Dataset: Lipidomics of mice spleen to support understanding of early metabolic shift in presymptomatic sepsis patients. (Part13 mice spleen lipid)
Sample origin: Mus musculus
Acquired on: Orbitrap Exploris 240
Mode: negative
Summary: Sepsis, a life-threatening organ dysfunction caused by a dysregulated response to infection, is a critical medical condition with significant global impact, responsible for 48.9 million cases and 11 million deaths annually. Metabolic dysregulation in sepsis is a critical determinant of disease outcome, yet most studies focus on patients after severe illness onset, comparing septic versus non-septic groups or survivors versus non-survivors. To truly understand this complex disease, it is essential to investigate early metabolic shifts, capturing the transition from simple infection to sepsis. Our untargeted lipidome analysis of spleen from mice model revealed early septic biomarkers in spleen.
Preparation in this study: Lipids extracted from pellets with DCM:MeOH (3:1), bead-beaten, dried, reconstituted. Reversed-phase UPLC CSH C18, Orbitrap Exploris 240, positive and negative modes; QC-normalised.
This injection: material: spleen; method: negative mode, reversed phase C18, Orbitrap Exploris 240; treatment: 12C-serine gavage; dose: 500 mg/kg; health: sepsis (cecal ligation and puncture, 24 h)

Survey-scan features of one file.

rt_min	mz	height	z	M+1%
7.68	373.045	3.4e5	-	-
7.68	674.134	2.8e5	-	-
7.69	872.184	2.3e6	-	-
7.69	594.123	2.0e6	-	-
7.69	916.167	4.7e5	1	83
7.69	924.138	3.6e5	-	-
7.70	820.189	1.7e6	1	76
7.70	952.096	1.1e6	1	64
7.70	890.090	5.6e5	1	66
7.70	1001.509	3.0e5	1	71
7.72	884.053	2.2e6	1	65
7.72	882.055	1.8e6	1	77
7.72	942.068	4.6e5	1	70
7.73	688.492	6.5e5	1	47
7.76	299.002	2.9e5	-	-
7.77	210.950	6.0e5	-	-
7.77	221.842	3.4e5	-	-
7.78	219.845	4.7e5	-	-
7.78	966.102	3.2e5	1	82
7.80	844.032	4.9e5	1	66
7.81	862.092	2.0e6	1	73
7.81	852.063	1.7e6	1	70
7.81	842.034	3.2e5	1	80
7.81	912.074	3.2e5	-	-
7.84	939.161	9.8e5	-	-
7.84	924.075	9.3e5	1	58
7.84	872.119	8.6e5	1	56
7.84	922.075	8.3e5	-	-
7.84	941.159	6.8e5	-	-
7.84	1030.047	4.8e5	-	-
7.85	932.100	1.0e6	-	-
7.85	929.132	7.0e5	1	79
7.85	903.156	5.6e5	1	90
7.85	1012.127	2.8e5	-	-
7.86	786.528	2.7e6	1	52
7.86	1007.148	1.6e6	1	99
7.86	878.591	1.0e6	1	64
7.86	896.562	7.2e5	-	-
7.86	956.148	4.4e5	1	75
7.86	960.052	2.7e5	1	77
